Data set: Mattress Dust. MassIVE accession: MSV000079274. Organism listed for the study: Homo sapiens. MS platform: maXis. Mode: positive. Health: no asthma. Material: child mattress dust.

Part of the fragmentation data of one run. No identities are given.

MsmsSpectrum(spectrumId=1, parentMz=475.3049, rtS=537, mz=np.array([133.0872, 144.0769, 177.1109, 199.0950, 282.2745, 289.1617, 333.1855, 377.2117, 399.2671, 463.2423, 472.2986, 472.8000, 473.3416, 475.3037]), intensity=np.array([6, 5, 4, 2, 3, 2, 7, 5, 2, 3, 3, 4, 10, 100]))

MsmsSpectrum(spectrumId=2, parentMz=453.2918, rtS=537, mz=np.array([133.0854, 144.0782, 177.1128, 289.1618, 334.1870, 375.1960, 377.2086, 450.7871, 453.2914]), intensity=np.array([5, 4, 6, 3, 4, 5, 4, 8, 100]))

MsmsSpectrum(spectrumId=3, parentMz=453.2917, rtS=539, mz=np.array([133.0876, 166.0878, 177.1071, 333.1867, 428.2657, 450.2863, 450.7825, 451.3026, 453.2895]), intensity=np.array([6, 4, 7, 6, 3, 4, 7, 4, 100]))

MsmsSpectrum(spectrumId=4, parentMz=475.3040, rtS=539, mz=np.array([133.0867, 177.1137, 199.0939, 282.2726, 289.1605, 333.1945, 375.2154, 473.3360, 475.3047]), intensity=np.array([18, 13, 9, 12, 10, 13, 16, 21, 100]))

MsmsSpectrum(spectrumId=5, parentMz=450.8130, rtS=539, mz=np.array([133.0865, 144.0771, 177.1118, 233.0675, 289.1636, 333.1797, 375.1889, 377.2069, 419.2209, 437.2390]), intensity=np.array([100, 33, 91, 32, 65, 46, 29, 29, 38, 36]))

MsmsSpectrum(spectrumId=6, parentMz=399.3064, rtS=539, mz=np.array([341.3023, 399.3066]), intensity=np.array([14, 100]))

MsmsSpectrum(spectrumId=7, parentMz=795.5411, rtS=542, mz=np.array([795.5411]), intensity=np.array([100]))

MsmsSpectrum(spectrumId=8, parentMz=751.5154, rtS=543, mz=np.array([751.5146]), intensity=np.array([100]))

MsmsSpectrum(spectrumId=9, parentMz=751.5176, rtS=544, mz=np.array([178.1153, 751.5172]), intensity=np.array([1, 100]))

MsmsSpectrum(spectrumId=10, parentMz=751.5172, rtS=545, mz=np.array([751.5159]), intensity=np.array([100]))

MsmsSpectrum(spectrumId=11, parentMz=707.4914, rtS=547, mz=np.array([707.2761, 707.4911]), intensity=np.array([1, 100]))

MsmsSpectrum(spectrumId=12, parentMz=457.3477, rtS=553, mz=np.array([337.3057, 339.3203, 457.3475]), intensity=np.array([12, 6, 100]))

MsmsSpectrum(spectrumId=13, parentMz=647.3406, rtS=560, mz=np.array([133.0871, 527.3939, 528.3988, 647.3409]), intensity=np.array([2, 5, 2, 100]))

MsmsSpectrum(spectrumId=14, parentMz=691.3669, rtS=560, mz=np.array([571.4185, 611.3925, 691.3662]), intensity=np.array([3, 1, 100]))

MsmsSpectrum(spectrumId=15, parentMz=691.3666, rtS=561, mz=np.array([571.4176, 572.4085, 691.3665]), intensity=np.array([6, 3, 100]))

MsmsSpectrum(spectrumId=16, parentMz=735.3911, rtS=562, mz=np.array([633.4559, 635.4647, 735.3927]), intensity=np.array([5, 4, 100]))

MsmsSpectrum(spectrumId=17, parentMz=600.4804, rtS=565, mz=np.array([215.1265, 216.1290, 311.2922, 312.2951, 600.4804]), intensity=np.array([100, 20, 86, 23, 36]))

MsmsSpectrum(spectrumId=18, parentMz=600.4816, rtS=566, mz=np.array([215.1270, 216.1294, 311.2924, 312.2955, 313.3030, 600.4795]), intensity=np.array([78, 11, 100, 19, 5, 31]))

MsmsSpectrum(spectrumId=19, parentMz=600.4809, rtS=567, mz=np.array([215.1266, 216.1297, 311.2932, 312.2956, 313.2983, 600.4827]), intensity=np.array([80, 10, 100, 18, 7, 21]))

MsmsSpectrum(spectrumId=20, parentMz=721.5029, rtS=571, mz=np.array([283.2590, 721.5070]), intensity=np.array([10, 100]))

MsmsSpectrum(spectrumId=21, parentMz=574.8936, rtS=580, mz=np.array([133.0876, 144.0762, 166.0884, 177.1104, 188.1023, 210.1132, 283.2623, 333.1886, 377.2137, 378.2180, 421.2373, 481.2606, 487.3173]), intensity=np.array([72, 52, 36, 100, 43, 28, 29, 27, 35, 33, 29, 27, 26]))

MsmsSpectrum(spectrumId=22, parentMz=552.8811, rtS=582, mz=np.array([133.0877, 144.0760, 166.0928, 177.1127, 188.1008, 221.1395, 222.1354, 377.2173, 419.2211, 421.2413, 457.2999, 479.2444]), intensity=np.array([100, 61, 62, 77, 28, 53, 30, 58, 30, 34, 29, 32]))

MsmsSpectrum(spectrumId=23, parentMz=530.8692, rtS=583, mz=np.array([122.0656, 131.0728, 133.0856, 144.0767, 166.0897, 177.1113, 333.1899, 334.1874, 377.2159, 421.2401, 463.2515, 485.3329, 525.2856, 529.3652]), intensity=np.array([39, 27, 45, 51, 26, 100, 48, 38, 47, 32, 38, 24, 37, 30]))

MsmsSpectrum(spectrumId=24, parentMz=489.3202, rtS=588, mz=np.array([133.0848, 144.0768, 177.1127, 333.1881, 377.2114, 481.2684, 486.7982, 487.3239, 487.3637, 489.3199]), intensity=np.array([7, 7, 11, 9, 10, 6, 4, 6, 8, 100]))

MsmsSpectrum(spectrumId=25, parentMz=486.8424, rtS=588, mz=np.array([102.0724, 133.0855, 144.0781, 166.0898, 177.1109, 199.0918, 365.3431, 375.1907, 377.2191, 421.2323, 437.2364, 481.2607, 484.4223]), intensity=np.array([25, 55, 35, 44, 100, 19, 28, 22, 22, 25, 24, 26, 22]))

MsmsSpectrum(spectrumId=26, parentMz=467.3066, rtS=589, mz=np.array([133.0859, 177.1103, 333.1874, 464.7941, 467.3058]), intensity=np.array([12, 19, 6, 7, 100]))

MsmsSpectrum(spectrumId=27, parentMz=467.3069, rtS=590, mz=np.array([133.0872, 144.0762, 177.1136, 333.1883, 467.3054]), intensity=np.array([16, 11, 9, 11, 100]))

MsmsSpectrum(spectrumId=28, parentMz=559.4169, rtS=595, mz=np.array([556.3752, 559.4169]), intensity=np.array([2, 100]))

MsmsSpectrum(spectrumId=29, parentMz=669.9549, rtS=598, mz=np.array([133.0856, 144.0744, 166.0896, 177.1110, 188.0998, 210.1131, 221.1369, 289.1619, 311.2941, 333.1824, 377.2093]), intensity=np.array([84, 43, 25, 70, 27, 25, 38, 31, 100, 20, 30]))

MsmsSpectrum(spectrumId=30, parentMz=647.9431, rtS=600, mz=np.array([133.0869, 134.0954, 144.0763, 166.0886, 177.1109, 188.1019, 221.1384, 311.2927, 333.1854, 377.2127, 419.2165, 421.2433, 646.0593, 646.3998]), intensity=np.array([100, 22, 69, 51, 82, 35, 27, 51, 29, 38, 22, 37, 30, 30]))
